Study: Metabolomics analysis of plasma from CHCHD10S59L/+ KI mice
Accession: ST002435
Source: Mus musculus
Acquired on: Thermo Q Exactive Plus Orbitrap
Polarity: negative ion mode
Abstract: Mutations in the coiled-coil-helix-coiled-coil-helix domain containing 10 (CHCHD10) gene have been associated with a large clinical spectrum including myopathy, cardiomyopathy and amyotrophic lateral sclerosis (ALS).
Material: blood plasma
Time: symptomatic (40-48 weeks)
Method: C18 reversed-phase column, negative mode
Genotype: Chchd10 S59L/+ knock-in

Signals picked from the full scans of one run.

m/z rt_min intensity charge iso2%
343.213 11.12 2.3e5 1 -
309.171 11.12 3.7e5 1 -
118.926 11.12 3.1e5 - -
495.218 11.12 1.9e5 - -
409.271 11.13 8.2e5 1 -
225.113 11.13 3.7e5 - -
367.261 11.13 3.2e5 1 -
327.182 11.14 3.7e5 1 -
285.171 11.14 2.8e5 - -
439.283 11.14 1.8e5 - -
173.118 11.14 7.8e5 1 -
191.107 11.14 3.3e5 - -
353.034 11.14 2.6e5 - -
427.282 11.15 2.6e5 - -
319.114 11.15 9.3e5 1 -
171.102 11.15 3.0e5 - -
357.204 11.15 2.2e5 - -
214.145 11.16 9.9e5 1 -
483.218 11.16 7.3e5 1 -
387.102 11.16 3.2e5 - -
439.270 11.16 2.4e5 - -
381.085 11.16 2.2e5 - -
287.187 11.16 2.5e5 - -
313.098 11.17 2.7e5 - -
554.382 11.17 7.9e5 1 6
323.148 11.17 6.4e5 1 -
640.328 11.17 4.9e5 1 18
465.209 11.17 4.0e5 - -
395.206 11.17 5.2e5 1 -
608.302 11.17 5.0e5 1 -
512.371 11.18 5.5e5 1 -
239.129 11.18 2.0e5 - -
590.344 11.18 1.9e5 - -
309.208 11.18 4.3e5 1 -
512.327 11.18 2.3e5 - -
270.208 11.19 2.6e5 - -
628.348 11.19 2.4e5 1 -
280.062 11.19 1.2e6 1 -
190.928 11.20 4.9e5 - -
199.043 11.21 4.9e5 - -
255.122 11.21 3.3e5 - -
258.171 11.21 3.3e5 1 -
253.145 11.21 4.2e5 - -
342.229 11.21 2.5e5 1 -
173.926 11.22 3.7e5 - -
351.266 11.22 2.4e5 1 -
387.243 11.23 4.0e5 1 33
118.926 11.23 3.4e5 - -
329.176 11.23 3.5e5 1 -
257.176 11.23 2.5e5 1 -
372.240 11.24 4.3e5 - -
488.239 11.24 3.2e5 1 -
393.229 11.24 2.0e5 1 -
241.145 11.25 2.3e5 - -
213.149 11.25 7.9e5 - -
399.203 11.25 4.0e5 1 -
410.222 11.25 3.3e5 1 26
393.240 11.25 7.2e5 1 -
259.192 11.25 5.6e5 - -
353.198 11.25 4.2e5 1 -
325.203 11.25 4.0e5 - -
333.169 11.25 2.8e5 1 -
118.926 11.25 2.8e5 - -
287.151 11.25 1.8e5 - -
320.187 11.26 2.1e5 - -
211.134 11.26 5.6e5 1 -
354.229 11.27 5.5e5 1 -
341.187 11.27 1.9e5 1 -
185.118 11.28 4.4e5 - -
118.926 11.28 3.1e5 - -
331.192 11.28 4.1e5 1 -
117.918 11.29 8.3e5 - -
145.050 11.29 5.1e5 - -
351.141 11.29 3.1e5 1 -
283.153 11.29 7.8e5 1 -
289.203 11.29 3.7e5 - -
212.108 11.29 2.2e5 - -
256.192 11.29 1.1e6 - -
227.129 11.29 6.3e5 1 -
237.150 11.29 3.2e5 - -
199.134 11.29 2.0e5 - -
270.172 11.30 2.3e5 - -
323.187 11.30 2.2e5 - -
118.926 11.30 3.1e5 - -
363.218 11.30 1.9e5 - -
307.117 11.32 1.1e6 1 -
409.271 11.32 5.2e5 1 -
375.104 11.32 2.7e5 - -
154.063 11.32 2.1e5 - -
388.271 11.32 3.1e5 - -
228.160 11.33 6.1e5 1 -
374.255 11.34 4.3e5 1 -
405.151 11.35 8.7e5 1 -
473.139 11.35 3.0e5 1 -
307.203 11.35 2.6e5 1 -
338.234 11.35 2.0e5 - -
367.213 11.35 3.2e5 - -
399.134 11.35 2.7e5 - -
309.171 11.37 1.0e6 1 -
587.360 11.37 5.3e5 1 -
242.140 11.37 3.5e5 1 -
497.139 11.37 7.4e5 1 -
423.134 11.37 6.2e5 1 -
393.102 11.37 4.9e5 1 -
609.342 11.37 3.8e5 1 -
329.152 11.37 3.3e5 1 22
565.127 11.37 2.8e5 1 -
376.099 11.37 2.3e5 - -
351.218 11.37 5.3e5 - -
491.122 11.37 4.5e5 - -
351.135 11.37 3.4e5 1 48
341.197 11.37 3.3e5 1 -
559.109 11.37 2.1e5 1 -
259.192 11.38 8.6e5 1 -
316.156 11.38 4.3e5 - -
399.203 11.38 3.6e5 1 -
359.208 11.39 2.4e5 - -
323.223 11.40 4.7e5 1 -
283.192 11.40 2.0e5 - -
344.245 11.41 7.0e5 1 -
239.165 11.41 3.0e5 - -
412.291 11.41 2.0e5 - -
179.107 11.41 1.8e5 - -
340.213 11.41 2.6e5 1 -
118.926 11.41 2.9e5 - -
411.287 11.42 7.9e5 - -
285.165 11.42 1.8e5 - -
664.309 11.43 4.5e5 1 -
299.187 11.43 9.5e5 1 -
211.134 11.43 5.6e5 1 -
292.154 11.43 2.4e5 - -
662.294 11.45 2.6e5 1 -
117.918 11.46 7.4e5 - -
118.926 11.46 2.9e5 - -
267.161 11.46 5.4e5 - -
331.215 11.46 2.7e5 - -
342.229 11.46 2.2e5 - -
230.986 11.46 2.5e5 - -
333.130 11.48 1.1e6 1 -
118.926 11.48 2.8e5 - -
469.105 11.48 2.0e5 - -
401.117 11.48 3.9e5 1 -
327.113 11.48 3.0e5 1 -
508.340 11.48 2.6e5 1 -
225.149 11.48 1.9e5 - -
241.145 11.48 1.9e5 - -
395.100 11.49 2.3e5 - -
347.185 11.50 4.8e5 1 -
118.926 11.50 2.9e5 - -
284.223 11.50 2.5e5 1 -
329.198 11.50 1.1e6 1 -
353.234 11.50 4.2e5 1 -
270.172 11.50 3.1e5 - -
393.229 11.50 2.2e5 1 -
395.292 11.51 1.8e5 1 -
255.160 11.52 8.4e5 1 -
100.932 11.52 3.1e5 - -
277.143 11.52 1.9e5 - -
118.926 11.53 3.0e5 - -
473.253 11.53 8.4e5 1 -
295.155 11.53 2.0e5 - -
541.240 11.54 2.9e5 1 -
114.989 11.54 1.8e5 - -
240.161 11.54 2.4e5 - -
255.122 11.55 1.7e5 - -
399.203 11.56 8.4e5 1 -
228.160 11.56 3.2e5 - -
416.375 11.56 2.0e5 1 -
372.240 11.56 3.8e5 1 -
476.272 11.57 5.8e5 - -
326.234 11.57 3.9e5 1 -
118.926 11.57 3.2e5 - -
349.203 11.57 3.9e5 - -
227.165 11.58 9.5e5 1 -
187.133 11.58 7.8e5 1 -
352.250 11.58 2.7e5 1 -
323.223 11.58 2.0e5 - -
117.918 11.59 8.7e5 - -
303.218 11.59 2.4e5 - -
341.234 11.59 6.4e5 1 -
201.149 11.59 4.4e5 1 -
338.196 11.59 3.8e5 1 -
239.165 11.59 2.1e5 - -
229.181 11.60 8.4e5 1 -
333.208 11.60 3.9e5 - -
354.229 11.60 3.6e5 1 -
544.260 11.60 2.3e5 1 -
157.086 11.61 3.6e5 - -
387.240 11.61 6.1e5 1 -
283.156 11.61 1.9e5 - -
213.149 11.62 9.7e5 1 -
543.256 11.62 7.6e5 - -
118.926 11.62 3.1e5 - -
611.244 11.62 3.0e5 - -
537.239 11.62 1.9e5 - -
315.197 11.62 1.9e5 1 -
290.140 11.62 2.4e5 1 -
351.179 11.63 5.6e5 1 -
389.255 11.63 2.6e5 - -
406.269 11.63 1.8e5 - -
342.229 11.63 1.9e5 - -
343.995 11.64 5.7e5 - -
415.274 11.64 2.3e5 1 28
511.249 11.64 6.1e5 1 -
541.240 11.64 5.5e5 - -
293.213 11.64 2.3e5 1 -
395.206 11.64 2.3e5 - -
609.228 11.64 2.2e5 1 -
311.223 11.65 9.1e5 1 -
118.926 11.65 2.9e5 - -
395.292 11.65 2.3e5 - -
379.211 11.65 2.0e5 - -
245.176 11.65 1.9e5 - -
385.235 11.65 1.7e5 - -
473.328 11.65 6.1e5 1 -
307.192 11.66 6.5e5 1 -
237.150 11.66 2.0e5 - -
541.316 11.66 1.9e5 - -
281.137 11.67 1.8e5 - -
117.918 11.67 8.2e5 - -
118.926 11.67 3.1e5 - -
225.149 11.67 2.9e5 1 -
267.114 11.67 2.6e5 - -
343.249 11.68 9.1e5 1 -
254.176 11.68 4.4e5 1 -
421.222 11.68 2.3e5 1 -
477.250 11.68 2.0e5 1 -
353.234 11.69 8.4e5 1 -
411.238 11.69 2.6e5 1 -
273.208 11.70 6.4e5 1 -
282.208 11.70 2.2e5 - -
341.196 11.70 2.0e5 - -
351.218 11.70 5.4e5 1 -
241.145 11.70 3.5e5 1 -
316.250 11.71 1.0e6 1 -
357.208 11.71 1.7e5 - -
313.203 11.71 2.2e5 1 42
287.082 11.71 2.1e5 - -
114.989 11.71 1.8e5 - -
257.049 11.72 1.1e6 1 -
286.052 11.72 3.9e5 1 -
491.045 11.72 2.0e5 - -
333.136 11.72 1.7e5 - -
193.087 11.72 3.4e5 - -
423.057 11.73 2.2e5 - -
355.069 11.73 2.2e5 - -
225.111 11.73 2.0e5 - -
157.123 11.73 1.8e5 - -
499.172 11.73 4.7e5 1 -
554.311 11.73 2.5e5 1 -
429.250 11.73 2.3e5 1 -
342.229 11.73 2.2e5 1 -
146.960 11.73 5.6e5 - -
421.156 11.73 5.0e5 1 28
511.249 11.74 7.5e5 1 7
118.926 11.74 3.0e5 - -
315.218 11.74 2.1e5 - -
517.131 11.74 2.2e5 1 -
256.192 11.75 5.7e5 1 -
351.179 11.75 4.2e5 1 -
415.274 11.75 2.1e5 1 36
365.195 11.77 4.7e5 1 -
339.218 11.77 4.0e5 - -
354.229 11.77 3.3e5 1 -
431.266 11.77 2.4e5 - -
249.150 11.77 2.0e5 - -
335.223 11.77 2.7e5 - -
347.146 11.78 4.4e5 1 -
415.133 11.78 1.9e5 1 -
269.176 11.79 2.6e5 1 -
523.262 11.79 1.9e5 1 -
293.176 11.79 1.8e5 - -
455.275 11.80 4.2e5 1 -
360.276 11.81 1.0e6 1 -
118.926 11.81 2.5e5 - -
556.327 11.81 2.2e5 - -
405.265 11.83 2.8e5 1 -
118.926 11.83 2.9e5 - -
394.891 11.83 2.0e5 - -
451.271 11.83 1.7e5 1 -
117.918 11.86 8.1e5 - -
437.291 11.86 7.4e5 1 6
315.197 11.86 2.5e5 1 -
459.274 11.86 2.1e5 1 -
391.286 11.86 2.0e5 1 -
241.181 11.88 7.7e5 - -
355.211 11.88 6.2e5 1 -
253.181 11.88 2.0e5 - -
377.195 11.89 4.0e5 - -
423.199 11.89 2.3e5 1 -
646.298 11.89 3.5e5 - -
377.234 11.89 1.8e5 - -
433.183 11.90 6.3e5 1 -
311.185 11.91 5.9e5 1 -
379.172 11.91 2.5e5 1 -
296.224 11.91 2.0e5 - -
427.165 11.91 1.8e5 - -
501.170 11.92 2.3e5 - -
487.344 11.92 2.6e5 1 -
342.229 11.93 2.0e5 - -
648.314 11.94 5.2e5 1 -
283.153 11.95 2.8e5 - -
301.239 11.96 3.3e5 1 -
201.149 11.97 4.4e5 - -
118.926 11.97 3.3e5 - -
117.918 11.97 7.9e5 - -
253.145 11.97 2.5e5 - -
270.208 11.97 6.5e5 1 -
353.234 11.97 3.5e5 1 -
250.112 11.99 1.9e5 - -
327.218 12.00 6.0e5 1 -
117.918 12.00 8.2e5 - -
515.186 12.01 3.1e5 - -
411.287 12.01 2.8e5 1 -
417.229 12.01 1.9e5 - -
447.198 12.01 7.9e5 1 -
307.153 12.01 3.7e5 1 -
391.138 12.01 3.4e5 1 -
355.211 12.01 6.4e5 1 -
445.183 12.01 4.9e5 1 -
279.160 12.01 2.5e5 1 -
513.170 12.01 2.1e5 1 -
441.181 12.01 1.9e5 - -
209.118 12.02 2.4e5 - -
423.199 12.02 2.4e5 - -
241.181 12.03 3.7e5 1 -
227.165 12.03 3.3e5 1 -
441.316 12.03 2.5e5 - -
359.208 12.03 1.9e5 - -
437.291 12.04 6.8e5 1 -
118.926 12.04 2.9e5 - -
359.245 12.04 2.3e5 - -
117.918 12.05 7.9e5 - -
391.286 12.05 5.8e5 1 -
459.274 12.05 2.5e5 1 -
285.208 12.05 3.3e5 1 -
471.312 12.05 2.4e5 1 -
146.960 12.06 5.6e5 - -
304.192 12.06 4.9e5 1 -
283.192 12.07 8.0e5 - -
373.203 12.07 2.3e5 1 -
305.174 12.07 1.9e5 - -
313.239 12.08 7.9e5 1 -
118.926 12.08 2.7e5 - -
293.174 12.08 1.2e6 1 -
361.161 12.09 3.6e5 - -
117.918 12.09 7.2e5 - -
279.197 12.09 4.6e5 1 -
367.192 12.10 9.1e5 1 -
340.250 12.10 4.5e5 1 -
118.926 12.10 2.8e5 - -
384.276 12.10 2.2e5 1 -
628.326 12.11 1.9e5 1 -
117.918 12.12 7.8e5 - -
604.327 12.12 2.8e5 1 -
102.956 12.13 5.4e5 - -
280.983 12.13 1.8e5 - -
345.132 12.14 2.9e5 1 -
405.229 12.14 2.3e5 1 -
333.208 12.14 2.3e5 - -
341.234 12.15 2.6e5 - -
441.250 12.15 2.6e5 1 -
679.231 12.15 3.5e5 1 -
465.239 12.15 2.2e5 - -
443.257 12.16 4.1e5 1 25
229.144 12.16 3.9e5 - -
815.569 12.16 2.7e5 1 -
673.214 12.16 2.4e5 1 -
611.243 12.16 8.4e5 1 -
537.239 12.16 4.0e5 1 -
605.227 12.16 3.5e5 1 -
381.240 12.16 2.4e5 - -
343.213 12.17 5.4e5 1 -
310.239 12.17 4.2e5 - -
221.154 12.17 3.7e5 1 -
391.287 12.17 1.9e5 1 -
267.197 12.18 1.0e6 1 -
325.239 12.18 2.1e5 - -
117.918 12.18 9.0e5 - -
383.242 12.18 5.7e5 1 -
117.924 12.18 2.8e5 - -
483.363 12.18 2.3e5 - -
451.230 12.18 1.9e5 - -
582.343 12.19 5.7e5 1 10
379.211 12.19 3.1e5 - -
100.925 12.19 3.0e5 - -
357.229 12.19 8.8e5 1 -
201.113 12.19 2.1e5 - -
255.197 12.20 8.1e5 1 -
377.195 12.20 2.2e5 1 -
415.271 12.21 4.8e5 1 -
301.239 12.21 5.2e5 - -
118.926 12.21 2.8e5 - -
117.918 12.22 8.1e5 - -
269.213 12.22 6.9e5 1 -
257.212 12.22 1.0e6 1 -
447.162 12.22 3.1e5 1 -
325.200 12.22 1.8e5 - -
525.321 12.24 3.6e5 1 -
507.198 12.24 2.5e5 - -
